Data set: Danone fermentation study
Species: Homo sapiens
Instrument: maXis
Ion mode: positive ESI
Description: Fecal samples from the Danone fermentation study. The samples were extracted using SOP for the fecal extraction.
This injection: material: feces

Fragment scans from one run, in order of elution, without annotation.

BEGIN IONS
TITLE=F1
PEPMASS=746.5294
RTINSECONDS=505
99.0800 33
117.0903 100
157.1198 29
175.1333 61
186.1234 45
215.1444 61
233.1751 42
244.1668 54
273.1880 44
389.2527 61
447.2943 34
505.3361 40
563.3790 50
621.4160 30
END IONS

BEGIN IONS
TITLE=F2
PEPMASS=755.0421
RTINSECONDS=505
117.0906 50
175.1331 27
244.1659 30
273.1856 17
302.2090 25
389.2529 29
447.2921 30
505.3348 23
563.3779 23
621.4214 18
679.4619 25
746.5318 20
752.5642 20
755.0430 100
END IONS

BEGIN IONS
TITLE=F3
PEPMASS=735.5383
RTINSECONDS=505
101.0950 16
108.0853 22
115.0741 24
117.0897 75
137.1055 23
157.1213 28
175.1322 100
204.1532 42
233.1753 72
262.1973 21
291.2170 41
570.4668 39
571.4755 21
733.5424 29
END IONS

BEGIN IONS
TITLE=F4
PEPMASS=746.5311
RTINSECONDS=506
117.0901 100
175.1313 100
186.1248 98
215.1455 94
233.1753 65
244.1655 96
273.1861 68
302.2058 57
389.2521 49
447.2940 75
505.3345 59
621.4194 62
679.4573 54
744.8441 54
END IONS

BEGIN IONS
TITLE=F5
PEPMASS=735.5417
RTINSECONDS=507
87.0411 22
99.0800 33
101.0947 39
108.0858 36
115.0741 31
117.0895 90
137.1061 41
157.1219 27
166.1255 23
175.1330 100
204.1559 51
233.1749 54
262.1956 47
291.2154 21
END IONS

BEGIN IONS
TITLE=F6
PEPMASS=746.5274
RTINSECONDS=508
99.0785 45
101.0960 36
117.0906 100
157.1185 38
175.1321 50
186.1244 52
215.1444 55
233.1760 47
244.1685 39
273.1868 60
389.2553 41
447.2917 40
505.3316 36
744.8407 44
END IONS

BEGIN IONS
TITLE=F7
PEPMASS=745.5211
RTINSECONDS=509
115.0732 39
117.0903 100
175.1308 65
186.1231 55
214.1392 40
215.1456 56
233.1758 50
244.1651 56
447.2928 34
563.3777 46
737.5020 34
742.4896 36
743.0007 46
745.5112 73
END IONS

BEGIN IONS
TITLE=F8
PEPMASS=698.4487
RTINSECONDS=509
81.0295 10
87.0425 29
117.0911 7
145.0869 6
157.0918 7
203.1257 9
229.1449 7
287.1887 6
540.4581 6
695.5342 10
695.9775 35
696.4798 30
696.5372 11
698.4520 100
END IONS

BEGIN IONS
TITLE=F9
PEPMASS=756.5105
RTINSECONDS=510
99.0787 7
117.0885 10
175.1305 9
186.1228 11
273.1896 7
302.2079 5
457.3131 5
505.3362 8
621.4293 6
737.5009 6
746.5340 5
754.0310 20
754.5295 18
756.5137 100
END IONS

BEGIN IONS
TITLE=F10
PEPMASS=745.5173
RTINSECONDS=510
115.0743 32
117.0897 34
175.1332 27
186.1234 37
214.1378 24
215.1451 35
244.1689 29
302.2124 26
389.2524 22
737.5044 21
742.4951 100
742.9977 76
743.5012 68
745.5178 49
END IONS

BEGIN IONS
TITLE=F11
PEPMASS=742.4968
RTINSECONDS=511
87.0420 17
99.0801 14
115.0763 9
117.0899 13
157.1208 11
175.1338 12
186.1230 18
233.1742 9
563.3694 9
737.5028 13
739.5692 10
740.0132 23
740.5247 17
742.4970 100
END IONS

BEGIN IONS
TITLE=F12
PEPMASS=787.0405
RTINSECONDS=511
99.0804 5
117.0885 10
215.1477 6
229.1471 5
273.1818 6
302.2128 7
783.4955 6
783.5370 9
783.5971 7
784.0700 16
784.5653 20
785.0542 8
785.4359 5
787.0411 100
END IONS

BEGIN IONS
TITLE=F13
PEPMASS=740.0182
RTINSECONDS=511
87.0435 50
117.0907 72
157.1211 48
175.1325 67
233.1730 73
305.8714 41
389.2495 43
447.2886 54
467.3041 46
621.4161 45
622.4280 41
736.5381 67
737.5320 100
740.0184 92
END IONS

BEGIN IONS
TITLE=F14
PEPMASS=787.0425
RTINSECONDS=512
117.0904 10
244.1703 4
260.2370 3
273.1859 3
302.2070 4
313.2043 3
447.2902 5
505.3292 4
621.4254 3
783.5865 5
784.0654 20
784.5667 23
785.0558 7
787.0455 100
END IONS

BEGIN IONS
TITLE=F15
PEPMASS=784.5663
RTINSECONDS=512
101.0729 21
117.0881 45
175.1322 22
233.1758 25
244.1642 26
505.3285 21
563.3792 42
588.5380 25
621.4166 21
780.4525 21
781.4565 30
781.5852 55
782.5785 33
784.5732 100
END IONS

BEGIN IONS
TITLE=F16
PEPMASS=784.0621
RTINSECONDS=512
117.0884 42
175.1300 41
260.2393 37
273.1868 20
447.2913 18
505.3351 17
563.3755 20
588.5323 29
589.5474 17
750.5856 30
780.4614 39
781.4713 30
781.5804 28
784.0690 100
END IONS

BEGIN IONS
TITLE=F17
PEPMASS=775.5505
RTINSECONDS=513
99.0789 18
117.0905 37
161.1315 15
175.1328 22
184.0718 13
186.1204 24
215.1445 22
233.1746 13
255.2096 16
712.5891 45
713.5880 24
772.6099 100
773.6116 70
775.5601 13
END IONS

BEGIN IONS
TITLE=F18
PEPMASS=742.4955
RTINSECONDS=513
87.0428 9
101.0973 8
115.0744 8
117.0900 13
244.1643 9
247.8275 7
429.3787 6
447.2867 8
563.3683 7
737.5005 13
739.5593 8
740.0164 28
740.5221 34
742.4963 100
END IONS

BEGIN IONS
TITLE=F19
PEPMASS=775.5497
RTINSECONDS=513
99.0800 24
117.0900 89
175.1326 46
186.1236 29
215.1451 29
233.1733 32
244.1669 28
255.2120 29
273.1871 43
447.2976 28
712.5883 58
713.5893 35
772.6101 100
773.6140 65
END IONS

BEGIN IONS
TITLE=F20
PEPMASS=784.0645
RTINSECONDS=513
87.0435 22
117.0897 39
175.1310 33
186.1237 19
244.1645 20
260.2379 43
389.2514 18
505.3310 26
563.3744 18
588.5340 53
750.5887 40
780.4633 27
781.5764 34
784.0641 100
END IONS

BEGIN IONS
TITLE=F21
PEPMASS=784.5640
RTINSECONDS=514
117.0905 51
175.1325 40
233.1719 29
273.1879 21
302.2069 22
389.2503 27
447.2932 30
505.3348 25
563.3750 24
621.4164 24
679.4628 19
776.0459 19
781.5851 19
784.5654 100
END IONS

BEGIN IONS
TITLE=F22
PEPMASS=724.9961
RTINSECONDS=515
87.0431 48
99.0785 18
108.0850 20
117.0900 34
157.1205 22
175.1328 50
233.1722 43
365.1383 15
483.3479 16
704.4609 15
721.5166 29
722.5193 26
723.4626 19
724.9964 100
END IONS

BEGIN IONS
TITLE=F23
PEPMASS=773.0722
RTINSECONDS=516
115.0744 44
117.0898 100
175.1317 70
186.1230 64
215.1441 54
233.1730 49
244.1658 65
273.1873 73
302.2076 40
389.2540 43
505.3328 53
563.3812 40
621.4182 44
712.5869 55
END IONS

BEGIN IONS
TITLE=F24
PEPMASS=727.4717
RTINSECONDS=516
87.0422 38
99.0795 10
101.0929 6
108.0846 7
115.0762 8
117.0905 21
137.1035 11
175.1333 14
200.1262 6
233.1748 10
704.4713 7
724.9933 39
725.4928 39
727.4723 100
END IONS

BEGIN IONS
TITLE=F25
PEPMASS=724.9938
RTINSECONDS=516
81.0295 16
87.0422 100
99.0781 28
108.0858 22
115.0732 19
117.0909 77
137.1033 19
175.1325 36
203.1292 16
229.1398 18
233.1751 32
721.4995 16
722.5217 28
724.9962 66
END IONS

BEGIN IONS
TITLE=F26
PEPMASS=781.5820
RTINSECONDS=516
99.0784 40
117.0891 73
175.1328 48
244.1640 31
273.1861 53
331.2237 33
447.2913 76
505.3323 60
563.3785 39
621.4147 35
679.4615 46
737.5001 44
779.4597 100
781.5850 42
END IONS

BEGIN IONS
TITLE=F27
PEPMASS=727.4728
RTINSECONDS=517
81.0300 6
87.0431 28
99.0799 9
108.0854 12
117.0888 18
137.1047 6
166.1294 5
175.1302 16
200.1221 6
215.1456 5
233.1749 12
724.9995 44
725.5012 24
727.4741 100
END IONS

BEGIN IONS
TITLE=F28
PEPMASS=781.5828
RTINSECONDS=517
117.0897 79
175.1327 54
273.1856 59
302.2083 51
389.2514 61
447.2921 72
505.3375 88
563.3777 59
621.4137 65
679.4615 43
737.5013 51
776.0521 38
779.4572 100
781.5919 68
END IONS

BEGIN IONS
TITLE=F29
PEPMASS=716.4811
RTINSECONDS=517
87.0424 100
99.0774 11
117.0881 14
200.1189 10
203.1304 14
229.1415 19
233.1733 12
261.1719 10
262.2509 14
287.1843 18
575.5204 12
696.5665 11
713.4810 14
713.5548 11
END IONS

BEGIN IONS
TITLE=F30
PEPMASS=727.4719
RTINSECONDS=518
87.0424 37
99.0782 7
108.0852 12
115.0737 8
117.0893 17
137.1084 7
157.1217 6
175.1318 16
215.1555 6
233.1752 15
287.1836 6
725.0004 35
725.4966 31
727.4759 100
END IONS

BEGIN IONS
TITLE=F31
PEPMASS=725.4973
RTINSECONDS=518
87.0427 99
99.0786 35
101.0944 24
108.0857 68
117.0899 98
137.1068 32
157.1218 37
175.1304 91
233.1743 26
291.2128 24
722.5179 41
723.0156 25
723.4781 24
725.4980 100
END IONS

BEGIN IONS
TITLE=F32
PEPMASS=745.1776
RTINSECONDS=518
81.0279 7
99.0782 10
101.0946 7
117.0890 19
175.1346 11
233.1705 7
371.2370 7
447.2914 10
737.4927 10
741.9979 7
742.4979 10
743.1982 25
743.5365 28
745.1823 100
END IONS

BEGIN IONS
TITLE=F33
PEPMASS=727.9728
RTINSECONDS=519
81.0292 13
87.0430 32
99.0801 17
115.0743 16
117.0909 30
137.1058 15
175.1317 17
195.1490 15
215.1521 12
233.1706 16
563.3895 15
724.9966 24
725.5150 23
727.9749 100
END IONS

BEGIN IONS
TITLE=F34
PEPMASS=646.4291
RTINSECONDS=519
99.0799 11
117.0899 14
118.0897 8
165.1237 9
233.1721 8
337.1060 74
467.3747 8
477.3541 14
623.4217 12
631.3878 9
643.4703 23
643.9488 22
644.4504 25
646.4305 100
END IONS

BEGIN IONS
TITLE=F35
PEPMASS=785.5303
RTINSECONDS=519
115.0743 8
117.0904 13
233.1732 9
244.1649 10
331.2322 9
365.1349 11
389.2487 9
447.2953 9
505.3320 11
563.3820 11
776.0505 9
783.0596 18
783.5577 22
785.5336 100
END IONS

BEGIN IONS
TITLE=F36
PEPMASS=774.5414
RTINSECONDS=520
115.0751 41
117.0900 79
175.1329 54
186.1214 49
215.1454 66
244.1660 87
273.1874 70
302.2095 43
389.2478 38
505.3345 38
712.5846 39
771.5202 80
772.0204 100
772.6078 81
END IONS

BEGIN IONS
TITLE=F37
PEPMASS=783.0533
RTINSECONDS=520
117.0880 99
175.1326 53
337.1089 67
365.1356 100
389.2553 76
447.2949 59
471.3093 57
505.3304 83
563.3782 71
621.4216 61
679.4613 55
775.5482 65
776.0607 59
783.0632 87
END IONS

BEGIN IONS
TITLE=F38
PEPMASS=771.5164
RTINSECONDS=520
87.0430 12
101.0942 13
117.0894 21
175.1328 16
215.1446 13
233.1755 13
244.1681 13
255.2124 14
447.2881 12
679.4593 13
712.5872 29
769.0375 22
769.5480 13
771.5196 100
END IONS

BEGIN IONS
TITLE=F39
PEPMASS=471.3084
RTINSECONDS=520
139.1469 7
143.0712 5
151.1538 5
153.1679 5
210.1086 5
261.1154 8
270.2461 5
372.2371 5
437.3641 5
468.3540 5
468.3843 10
468.5405 13
469.3846 23
471.3116 100
END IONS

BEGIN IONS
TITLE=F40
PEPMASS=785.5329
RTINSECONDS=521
117.0905 13
175.1314 16
273.1881 7
337.1132 7
365.1320 20
389.2539 8
447.2946 10
505.3373 11
563.3749 7
621.4198 8
775.5583 7
783.0560 17
783.5604 21
785.5327 100
END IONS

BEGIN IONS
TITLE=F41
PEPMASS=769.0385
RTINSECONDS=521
87.0438 46
157.1216 31
175.1324 30
260.2387 41
447.2884 30
588.5444 32
694.5875 30
712.5888 71
713.5867 48
748.5159 58
749.5181 45
765.5003 30
767.4907 34
769.0362 100
END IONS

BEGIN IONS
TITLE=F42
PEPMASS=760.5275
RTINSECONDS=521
87.0421 82
108.0865 27
115.0746 56
117.0875 62
175.1321 59
200.1183 46
229.1417 60
233.1754 48
337.1015 29
475.2848 29
757.0067 40
757.5069 100
758.0135 50
758.5226 67
END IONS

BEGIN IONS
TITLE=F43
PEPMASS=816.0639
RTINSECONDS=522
117.0920 7
233.1700 6
313.1914 4
337.1013 4
353.0129 5
365.1385 9
505.3316 4
506.3478 4
812.4805 4
813.0864 22
813.5876 18
814.0941 11
814.5594 7
816.0633 100
END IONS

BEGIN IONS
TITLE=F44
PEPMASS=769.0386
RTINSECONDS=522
87.0432 53
115.0736 25
117.0901 30
157.1204 27
255.2123 41
260.2340 48
262.1917 29
588.5323 26
694.5889 28
712.5850 67
737.4851 30
748.5090 43
749.0185 37
769.0458 100
END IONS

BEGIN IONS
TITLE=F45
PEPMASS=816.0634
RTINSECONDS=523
117.0909 5
175.1323 6
186.1252 3
233.1721 3
302.2078 3
355.0298 3
505.3366 4
727.4366 3
737.5060 3
813.0823 22
813.5859 25
814.0868 13
814.5623 7
816.0626 100
END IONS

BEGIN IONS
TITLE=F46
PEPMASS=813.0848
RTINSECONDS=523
117.0899 57
157.1208 27
175.1302 39
302.2133 28
353.0128 31
365.1343 28
497.3238 27
505.3387 28
621.4288 27
809.4725 66
810.4647 42
810.6100 28
811.4892 27
813.0881 100
END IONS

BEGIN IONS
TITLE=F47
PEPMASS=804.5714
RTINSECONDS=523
81.0292 29
115.0750 15
117.0902 100
175.1320 53
186.1242 27
215.1456 28
233.1747 46
244.1637 20
273.1846 20
302.2091 15
355.0303 47
389.2522 19
447.3001 16
737.5076 15
END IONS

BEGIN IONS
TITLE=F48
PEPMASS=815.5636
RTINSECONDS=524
81.0286 2
99.0780 2
117.0903 5
175.1322 2
263.0197 2
355.0307 7
505.3328 2
563.3781 2
621.4168 2
679.4535 2
727.4285 4
813.0817 18
813.5864 14
815.5628 100
END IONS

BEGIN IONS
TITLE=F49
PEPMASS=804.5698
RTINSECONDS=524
117.0899 77
175.1328 53
186.1243 30
191.0349 33
215.1443 45
219.0293 29
233.1753 43
235.0216 31
244.1653 40
302.2072 28
355.0295 100
447.2965 25
563.3774 24
621.4158 30
END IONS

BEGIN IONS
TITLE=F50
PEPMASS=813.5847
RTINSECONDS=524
117.0890 26
175.1322 16
233.1729 16
273.1847 14
355.0274 37
389.2470 21
447.2918 16
505.3331 15
563.3830 13
621.4180 22
737.5070 17
810.6130 16
811.1054 19
813.5836 100
END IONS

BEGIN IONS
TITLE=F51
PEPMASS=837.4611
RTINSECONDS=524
505.2009 3
579.2798 4
595.1943 4
635.3439 5
651.2603 4
707.3378 4
725.3364 7
781.4045 9
782.4006 4
783.4011 3
833.6093 3
835.4787 17
835.5618 5
837.4595 100
END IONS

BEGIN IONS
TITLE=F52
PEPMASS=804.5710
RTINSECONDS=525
101.0964 25
117.0900 100
157.1220 30
175.1330 61
186.1233 28
215.1449 37
233.1738 35
244.1662 60
273.1856 43
302.2066 33
355.0298 42
447.2899 26
563.3762 33
621.4173 27
END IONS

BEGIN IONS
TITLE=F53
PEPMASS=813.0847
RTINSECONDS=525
117.0902 25
175.1334 20
233.1741 14
273.1877 19
389.2539 10
447.2915 17
505.3353 18
563.3809 13
621.4266 15
679.4591 15
737.5008 13
805.0686 12
811.1080 11
813.0848 100
END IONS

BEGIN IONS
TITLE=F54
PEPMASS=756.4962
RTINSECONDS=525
87.0425 22
117.0888 5
203.1263 7
229.1412 4
337.1051 28
338.1113 8
365.1300 3
445.2343 3
598.5444 3
733.4904 6
753.5596 3
754.0194 39
754.5186 36
756.4952 100
END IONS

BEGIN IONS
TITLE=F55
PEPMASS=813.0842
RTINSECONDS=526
117.0892 18
175.1321 15
233.1750 9
273.1887 14
389.2520 12
447.2936 12
505.3350 14
563.3748 10
621.4202 13
679.4650 10
737.5032 9
810.6018 11
811.1163 9
813.0839 100
END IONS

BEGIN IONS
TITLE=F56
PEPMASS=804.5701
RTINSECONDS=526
117.0903 100
175.1328 67
186.1245 57
215.1442 46
233.1727 39
244.1659 46
273.1881 61
302.2090 41
389.2517 58
447.2962 39
505.3376 32
563.3745 33
621.4193 38
679.4550 38
END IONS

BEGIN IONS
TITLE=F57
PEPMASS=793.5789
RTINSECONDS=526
87.0430 24
99.0789 35
101.0952 39
108.0851 43
115.0739 43
117.0903 98
118.0939 17
137.1057 41
157.1232 27
175.1330 100
204.1525 33
233.1757 80
262.1972 39
291.2165 50
END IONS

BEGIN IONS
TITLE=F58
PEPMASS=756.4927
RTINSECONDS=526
87.0431 24
117.0895 7
145.0828 4
200.1216 6
258.1643 5
287.1883 4
337.1057 37
338.1089 10
733.4819 7
733.9961 7
754.0199 28
754.4484 5
754.5204 32
756.4949 100
END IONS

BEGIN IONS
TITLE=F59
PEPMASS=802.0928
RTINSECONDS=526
99.0795 40
117.0899 100
175.1327 59
186.1242 57
215.1439 70
233.1735 52
244.1657 52
273.1854 58
302.2081 41
389.2588 34
447.2943 58
505.3349 47
621.4202 45
679.4611 49
END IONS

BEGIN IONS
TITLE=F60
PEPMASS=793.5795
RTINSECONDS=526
87.0423 35
99.0786 37
101.0941 30
108.0851 53
115.0742 46
117.0898 91
137.1059 30
166.1270 24
175.1323 100
204.1536 39
233.1745 88
262.1972 47
291.2168 67
349.2588 18
END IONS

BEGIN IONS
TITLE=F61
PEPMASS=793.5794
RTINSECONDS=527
87.0430 19
99.0792 23
108.0842 22
115.0744 40
117.0899 100
137.1058 30
157.1213 19
166.1274 18
175.1321 93
195.1479 22
204.1534 38
233.1743 70
262.1954 42
291.2173 46
END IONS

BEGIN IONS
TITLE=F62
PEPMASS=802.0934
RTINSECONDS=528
99.0793 62
117.0900 100
175.1323 68
186.1239 53
215.1456 70
233.1751 52
244.1655 80
273.1862 64
302.2058 43
389.2534 51
447.2928 56
505.3349 62
563.3782 49
621.4172 62
END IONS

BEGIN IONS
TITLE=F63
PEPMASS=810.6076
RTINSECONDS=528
117.0897 95
175.1336 50
233.1749 57
244.1663 51
389.2502 85
447.2940 96
505.3328 96
563.3773 100
564.3804 41
621.4229 100
679.4589 90
737.5022 94
795.5475 60
810.6064 56
END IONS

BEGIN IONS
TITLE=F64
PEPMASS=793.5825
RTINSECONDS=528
87.0429 27
99.0793 35
101.0954 25
108.0860 25
115.0739 38
117.0906 76
137.1048 24
166.1290 24
175.1316 100
195.1496 24
204.1543 51
233.1745 92
262.1967 46
291.2162 41
END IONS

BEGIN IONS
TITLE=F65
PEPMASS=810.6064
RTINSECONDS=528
117.0900 82
175.1325 60
233.1721 38
273.1852 59
331.2260 37
389.2531 66
447.2942 100
505.3362 72
563.3752 84
621.4207 83
679.4596 72
737.5042 66
804.5701 37
810.6063 45
END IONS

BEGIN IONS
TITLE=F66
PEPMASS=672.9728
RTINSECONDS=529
87.0420 37
99.0785 31
155.1049 13
157.1250 17
201.1695 12
210.0798 15
364.2614 11
391.2438 15
631.4047 16
669.4313 33
669.9294 33
670.4500 38
670.9465 12
672.9716 100
END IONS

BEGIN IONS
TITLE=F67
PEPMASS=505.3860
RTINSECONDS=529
89.0576 8
256.3033 7
341.2827 7
366.1386 7
399.2269 7
427.3528 10
459.2724 7
502.3586 8
503.1493 11
503.2251 8
503.2843 68
503.3590 12
503.3938 10
505.3884 100
END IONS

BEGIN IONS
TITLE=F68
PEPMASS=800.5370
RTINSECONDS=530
99.0796 35
115.0743 37
117.0896 69
175.1310 32
186.1243 41
215.1432 32
233.1741 31
244.1685 46
273.1862 34
447.2927 30
679.4562 30
737.5029 38
798.5647 42
800.5381 100
END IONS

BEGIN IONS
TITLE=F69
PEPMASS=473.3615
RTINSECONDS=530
149.0928 7
191.1026 41
222.0462 6
331.1540 7
337.1058 8
344.9603 8
363.1724 9
411.3653 14
429.3803 9
430.3763 10
432.9914 7
470.3332 7
471.3318 91
473.3581 100
END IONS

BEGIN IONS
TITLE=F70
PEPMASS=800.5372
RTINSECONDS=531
99.0794 14
115.0738 23
117.0900 37
157.1221 14
175.1325 28
233.1750 17
244.1677 15
273.1883 21
302.2059 13
505.3336 19
621.4183 16
798.0605 26
798.5597 24
800.5372 100
END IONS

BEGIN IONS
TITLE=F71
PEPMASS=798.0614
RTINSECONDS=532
87.0422 68
99.0785 36
117.0899 100
157.1194 38
175.1338 33
233.1759 31
679.4598 37
745.1778 33
777.5355 60
778.5376 33
795.5367 66
795.5828 46
796.5563 32
798.0621 92
END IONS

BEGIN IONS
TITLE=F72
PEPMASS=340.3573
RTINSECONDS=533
88.0742 2
102.0899 1
116.1055 1
163.0748 4
286.8447 1
303.3017 1
338.1071 11
338.3432 4
340.3571 100
END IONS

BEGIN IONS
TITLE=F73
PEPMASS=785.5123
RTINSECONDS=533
87.0428 26
101.0933 4
200.1178 4
203.1305 5
229.1364 5
258.1606 8
365.1379 10
475.2843 6
591.3651 4
762.5099 7
763.0052 5
783.0394 25
783.5389 45
785.5157 100
END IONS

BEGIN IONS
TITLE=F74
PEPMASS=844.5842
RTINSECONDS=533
117.0902 7
157.1199 3
175.1286 3
215.1447 3
233.1738 5
244.1626 4
302.2045 5
337.1050 4
563.3774 4
737.5081 5
841.5724 9
842.1041 25
842.6078 32
844.5816 100
END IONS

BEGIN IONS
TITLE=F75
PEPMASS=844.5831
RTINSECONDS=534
117.0885 4
175.1323 4
273.1853 3
360.2482 2
365.1339 2
563.3827 2
621.4291 3
737.4965 2
795.5477 2
841.1111 2
841.5852 5
842.1050 19
842.6062 24
844.5834 100
END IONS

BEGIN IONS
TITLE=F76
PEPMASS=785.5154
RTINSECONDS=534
87.0422 28
99.0804 4
117.0893 5
175.1343 4
200.1236 6
203.1307 4
229.1445 9
733.4955 4
762.5068 7
763.0255 4
763.5089 4
783.0399 32
783.5433 34
785.5150 100
END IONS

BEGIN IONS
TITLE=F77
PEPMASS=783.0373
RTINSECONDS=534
87.0429 60
99.0814 10
101.0945 10
117.0894 11
175.1292 12
203.1270 14
762.5054 28
763.0196 12
779.4677 15
779.5072 12
779.5540 10
780.5526 37
781.0702 27
783.0364 100
END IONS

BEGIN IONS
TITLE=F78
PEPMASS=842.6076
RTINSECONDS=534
117.0889 10
175.1346 19
233.1689 9
365.1365 15
447.2942 15
505.3333 16
563.3774 14
621.4154 15
679.4578 11
839.5637 20
839.6187 14
840.1422 17
840.6416 14
842.6083 100
END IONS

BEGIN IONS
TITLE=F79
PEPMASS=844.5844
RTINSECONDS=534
117.0898 3
175.1354 3
273.1850 3
389.2516 2
447.2901 2
563.3782 2
621.4193 2
679.4639 3
795.5461 2
833.5951 3
841.5763 2
842.1056 17
842.6077 21
844.5828 100
END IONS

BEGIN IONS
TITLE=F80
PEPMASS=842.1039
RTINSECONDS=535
117.0901 41
175.1329 32
186.1227 18
244.1681 18
389.2611 15
505.3342 21
563.3734 29
621.4212 20
677.4473 15
679.4639 24
795.5579 18
839.5715 23
839.6191 22
842.1075 100
END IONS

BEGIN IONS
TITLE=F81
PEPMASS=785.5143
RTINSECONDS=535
81.0300 4
87.0419 26
115.0744 3
117.0908 3
175.1290 3
203.1289 4
365.1442 3
733.5029 3
762.5102 8
763.0091 7
763.5220 3
783.0391 35
783.5399 34
785.5145 100
END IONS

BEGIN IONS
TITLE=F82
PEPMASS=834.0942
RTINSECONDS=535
87.0428 32
99.0796 33
117.0897 100
175.1318 95
186.1251 53
215.1430 39
233.1764 48
244.1658 54
273.1873 59
302.2078 71
389.2534 46
563.3741 34
737.5004 31
795.5516 37
END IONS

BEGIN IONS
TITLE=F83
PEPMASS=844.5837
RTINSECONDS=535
117.0896 3
175.1336 2
233.1729 2
447.2912 2
563.3753 3
621.4202 3
679.4589 2
737.4980 2
795.5396 2
834.0942 2
841.5923 3
842.1058 20
842.6061 19
844.5830 100
END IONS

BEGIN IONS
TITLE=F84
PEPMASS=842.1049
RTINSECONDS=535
117.0906 28
175.1347 17
233.1751 13
389.2536 18
447.2988 12
505.3322 22
563.3800 20
621.4144 21
679.4589 15
737.5057 13
795.5486 24
839.5679 14
839.6235 17
842.1042 100
END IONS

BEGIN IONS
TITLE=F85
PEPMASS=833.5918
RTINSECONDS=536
101.0948 30
117.0896 100
157.1216 31
175.1331 73
186.1234 40
215.1450 46
233.1749 34
244.1663 58
273.1872 50
447.2918 34
563.3789 33
621.4173 37
679.4707 39
737.4987 33
END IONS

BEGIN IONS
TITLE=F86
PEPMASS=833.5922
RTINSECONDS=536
117.0899 100
175.1313 67
215.1456 44
233.1727 46
244.1651 63
273.1879 55
302.2061 42
331.2293 37
389.2495 45
447.2895 63
505.3363 45
563.3774 56
621.4166 51
795.5450 36
END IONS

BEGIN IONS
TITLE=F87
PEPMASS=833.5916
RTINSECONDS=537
99.0792 32
101.0950 37
117.0896 100
157.1206 41
175.1321 70
186.1235 50
215.1456 78
233.1755 41
244.1652 55
273.1877 58
302.2086 48
447.2931 39
505.3365 32
563.3761 32
END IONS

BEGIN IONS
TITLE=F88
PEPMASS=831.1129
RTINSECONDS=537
99.0785 47
117.0901 100
175.1320 73
186.1241 69
215.1441 62
233.1740 44
244.1659 62
273.1867 68
331.2266 44
447.2937 58
505.3344 50
563.3760 51
621.4172 51
679.4609 49
END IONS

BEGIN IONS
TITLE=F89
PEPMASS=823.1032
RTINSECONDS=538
87.0425 21
99.0784 32
101.0938 31
108.0839 29
115.0743 43
117.0897 76
157.1227 33
166.1278 21
175.1319 100
204.1541 49
233.1747 99
262.1974 38
291.2170 60
349.2579 23
END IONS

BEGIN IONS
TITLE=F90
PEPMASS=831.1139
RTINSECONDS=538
99.0790 46
117.0892 99
175.1314 82
186.1248 49
215.1441 69
233.1733 64
244.1651 75
273.1876 100
302.2067 67
331.2266 48
447.2935 65
505.3348 53
563.3752 52
621.4211 57
END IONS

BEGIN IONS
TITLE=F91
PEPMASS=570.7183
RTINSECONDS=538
157.1022 7
158.0792 6
176.0932 4
247.8361 4
266.8429 5
282.2763 5
283.2785 8
284.2910 6
311.3168 5
317.1780 5
337.1049 5
447.2936 5
567.5780 11
570.7209 100
END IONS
